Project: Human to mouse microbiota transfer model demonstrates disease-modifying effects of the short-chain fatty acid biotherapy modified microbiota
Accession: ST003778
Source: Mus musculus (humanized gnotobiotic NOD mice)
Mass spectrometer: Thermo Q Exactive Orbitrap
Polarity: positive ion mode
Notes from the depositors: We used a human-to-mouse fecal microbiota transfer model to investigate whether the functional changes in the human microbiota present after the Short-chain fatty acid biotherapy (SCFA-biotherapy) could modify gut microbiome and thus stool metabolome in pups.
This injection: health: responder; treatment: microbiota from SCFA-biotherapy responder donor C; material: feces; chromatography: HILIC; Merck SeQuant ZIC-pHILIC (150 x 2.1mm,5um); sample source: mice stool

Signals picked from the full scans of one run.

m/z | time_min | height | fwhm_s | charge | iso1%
141.1139 | 2.77 | 1.3e6 | 103 | - | -
884.5452 | 3.04 | 2.1e6 | 15 | 1 | 57
568.4955 | 3.08 | 1.6e6 | 26 | - | -
554.4797 | 3.11 | 1.6e6 | 25 | - | -
740.5186 | 3.11 | 1.1e6 | 9 | 1 | 69
641.5124 | 3.14 | 1.3e6 | 21 | - | -
595.4929 | 3.17 | 2.1e6 | 25 | - | -
730.5398 | 3.17 | 1.1e6 | 14 | - | -
740.5084 | 3.17 | 1.0e6 | 15 | - | -
611.5026 | 3.18 | 1.0e6 | 7 | - | -
1084.4825 | 3.18 | 9.3e5 | 21 | - | -
663.4540 | 3.20 | 3.6e6 | 16 | 1 | 42
536.1672 | 3.20 | 3.3e6 | 13 | 1 | 54
612.5210 | 3.20 | 2.8e6 | 21 | 1 | 39
594.5116 | 3.20 | 2.3e6 | 26 | - | -
610.1853 | 3.20 | 2.1e6 | 13 | 1 | 58
658.5393 | 3.20 | 1.9e6 | 26 | 1 | 41
592.4955 | 3.20 | 1.9e6 | 25 | 1 | 42
628.5170 | 3.20 | 1.8e6 | 17 | 1 | 36
591.4392 | 3.20 | 1.8e6 | 14 | - | -
684.2039 | 3.20 | 1.4e6 | 12 | 1 | 63
624.4627 | 3.20 | 1.1e6 | 8 | - | -
586.5089 | 3.20 | 1.0e6 | 22 | - | -
578.5226 | 3.20 | 9.3e5 | 26 | - | -
632.5257 | 3.21 | 2.7e6 | 19 | 1 | 42
473.3998 | 3.21 | 2.4e6 | 14 | 1 | 47
796.5956 | 3.21 | 1.6e6 | 23 | 1 | 59
650.5373 | 3.21 | 1.3e6 | 17 | 1 | 47
684.5515 | 3.21 | 1.2e6 | 22 | 1 | 43
554.3511 | 3.21 | 1.2e6 | 15 | 1 | 41
682.5422 | 3.21 | 1.1e6 | 15 | 1 | 56
551.4261 | 3.21 | 1.1e6 | 15 | - | -
616.5338 | 3.21 | 1.0e6 | 24 | - | -
652.5532 | 3.21 | 9.9e5 | 16 | - | -
436.3222 | 3.23 | 1.9e6 | 12 | - | -
594.2788 | 3.23 | 1.3e6 | 37 | 1 | 32
577.4825 | 3.24 | 1.9e6 | 22 | - | -
644.5628 | 3.24 | 1.8e6 | 19 | 1 | 57
460.4159 | 3.24 | 1.4e6 | 21 | - | -
642.5515 | 3.24 | 1.3e6 | 15 | 1 | 66
568.4279 | 3.24 | 1.2e6 | 16 | 1 | 54
575.4683 | 3.24 | 1.1e6 | 31 | - | -
570.4811 | 3.26 | 2.7e6 | 26 | - | -
998.4462 | 3.26 | 1.4e6 | 15 | - | -
642.5457 | 3.26 | 1.4e6 | 7 | 1 | 65
593.2774 | 3.27 | 2.7e6 | 30 | - | -
602.5001 | 3.27 | 2.1e6 | 18 | 1 | 39
425.3783 | 3.27 | 1.7e6 | 23 | - | -
780.5524 | 3.27 | 1.2e6 | 24 | - | -
596.5310 | 3.29 | 2.0e6 | 25 | - | -
739.5009 | 3.29 | 1.7e6 | 33 | - | -
419.3528 | 3.29 | 1.6e6 | 24 | 1 | 43
760.5854 | 3.29 | 1.5e6 | 21 | 1 | 67
618.5490 | 3.29 | 1.1e6 | 20 | - | -
375.3309 | 3.30 | 2.8e6 | 23 | - | -
346.2761 | 3.30 | 2.7e6 | 10 | 1 | 20
610.5064 | 3.30 | 2.0e6 | 28 | - | -
758.5701 | 3.30 | 2.0e6 | 27 | - | -
792.5920 | 3.30 | 1.8e6 | 24 | 1 | 62
349.2744 | 3.30 | 1.7e6 | 25 | - | -
806.5709 | 3.30 | 1.7e6 | 24 | 1 | 60
391.3222 | 3.30 | 1.7e6 | 23 | - | -
585.4749 | 3.30 | 1.4e6 | 13 | - | -
433.2863 | 3.30 | 1.4e6 | 34 | - | -
381.3005 | 3.30 | 1.3e6 | 24 | - | -
958.6469 | 3.30 | 1.3e6 | 33 | - | -
444.3516 | 3.30 | 1.2e6 | 21 | - | -
449.3641 | 3.30 | 1.2e6 | 26 | - | -
556.5312 | 3.30 | 1.1e6 | 30 | - | -
424.3398 | 3.30 | 1.0e6 | 21 | - | -
436.3492 | 3.30 | 9.7e5 | 20 | - | -
878.5677 | 3.30 | 9.4e5 | 15 | 1 | 68
782.5706 | 3.32 | 3.4e6 | 24 | 1 | 48
496.3121 | 3.32 | 2.8e6 | 23 | - | -
464.4115 | 3.32 | 2.4e6 | 18 | 1 | 26
409.3306 | 3.32 | 2.3e6 | 25 | 1 | 28
784.5862 | 3.32 | 2.1e6 | 20 | - | -
151.0763 | 3.32 | 1.8e6 | 34 | - | -
450.3954 | 3.32 | 1.8e6 | 18 | 1 | 35
759.5715 | 3.32 | 1.6e6 | 21 | - | -
435.3479 | 3.32 | 1.6e6 | 30 | - | -
912.4088 | 3.32 | 1.2e6 | 32 | 1 | 60
414.3222 | 3.32 | 1.2e6 | 41 | - | -
626.5019 | 3.32 | 1.1e6 | 26 | - | -
411.3631 | 3.33 | 4.0e6 | 23 | 1 | 33
431.3532 | 3.33 | 3.4e6 | 28 | - | -
497.3243 | 3.33 | 3.2e6 | 28 | - | -
415.3580 | 3.33 | 3.1e6 | 22 | 1 | 32
480.4066 | 3.33 | 2.2e6 | 27 | 1 | 40
385.3476 | 3.33 | 2.0e6 | 34 | - | -
460.3461 | 3.33 | 1.5e6 | 31 | - | -
609.2707 | 3.33 | 1.0e6 | 34 | - | -
808.5823 | 3.33 | 1.0e6 | 19 | - | -
479.3737 | 3.35 | 3.2e6 | 58 | - | -
404.2875 | 3.35 | 2.1e6 | 23 | - | -
399.3634 | 3.35 | 2.0e6 | 24 | - | -
398.3277 | 3.35 | 2.0e6 | 24 | - | -
405.3011 | 3.35 | 1.9e6 | 33 | - | -
511.3035 | 3.36 | 3.2e6 | 25 | - | -
165.0911 | 3.36 | 3.0e6 | 29 | - | -
